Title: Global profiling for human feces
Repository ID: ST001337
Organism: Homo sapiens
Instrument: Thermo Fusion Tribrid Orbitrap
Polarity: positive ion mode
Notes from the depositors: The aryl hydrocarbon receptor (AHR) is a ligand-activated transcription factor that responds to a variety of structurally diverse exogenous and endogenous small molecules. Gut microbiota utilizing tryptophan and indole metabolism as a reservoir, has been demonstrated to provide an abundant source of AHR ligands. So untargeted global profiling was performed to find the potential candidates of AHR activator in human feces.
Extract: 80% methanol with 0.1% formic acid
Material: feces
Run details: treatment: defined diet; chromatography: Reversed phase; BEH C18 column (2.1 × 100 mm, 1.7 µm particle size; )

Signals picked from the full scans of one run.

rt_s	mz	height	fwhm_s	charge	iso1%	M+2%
433	357.0968	1.1e5	5	-	-	-
433	166.0500	7.9e4	14	-	-	-
434	451.7802	1.0e6	5	2	44	-
434	460.2935	8.0e5	5	2	52	-
434	443.2668	5.8e5	5	2	39	-
436	462.7712	1.1e5	5	-	-	-
436	366.2275	7.6e4	28	-	-	-
437	540.3304	5.6e5	8	2	51	-
437	531.8172	5.5e5	8	2	47	-
437	523.3038	3.9e5	8	2	45	-
437	152.0166	2.2e5	7	-	-	-
437	510.2924	1.5e5	6	2	56	-
437	542.8080	1.0e5	7	-	-	-
438	212.1281	1.2e6	69	-	-	-
438	429.7669	1.2e5	5	-	-	-
438	438.2803	9.4e4	5	-	-	-
439	392.7486	9.3e5	5	2	40	-
439	401.2620	7.2e5	5	2	39	-
439	384.2354	5.5e5	3	-	-	-
439	347.1852	3.3e5	5	-	-	-
439	305.1859	2.9e5	20	-	-	-
439	329.1748	1.4e5	5	-	-	-
439	317.1859	1.4e5	7	-	-	-
439	440.2182	9.1e4	5	-	-	-
440	472.2555	4.1e5	5	-	-	-
440	273.1849	1.3e5	9	-	-	-
440	343.1652	9.1e4	7	-	-	-
440	628.3429	8.8e4	5	-	-	-
440	301.1798	7.2e4	6	-	-	-
440	470.2653	7.0e4	6	-	-	-
441	426.2460	6.8e5	5	-	-	-
441	314.1731	2.1e5	6	-	-	-
441	369.1446	2.0e5	6	-	-	-
441	370.7357	1.4e5	6	-	-	-
441	295.1652	1.2e5	6	-	-	-
441	319.1651	1.2e5	8	-	-	-
441	362.2226	8.3e4	6	-	-	-
443	259.1077	2.4e5	8	-	-	-
443	447.2127	1.1e5	8	-	-	-
443	338.1386	9.3e4	5	-	-	-
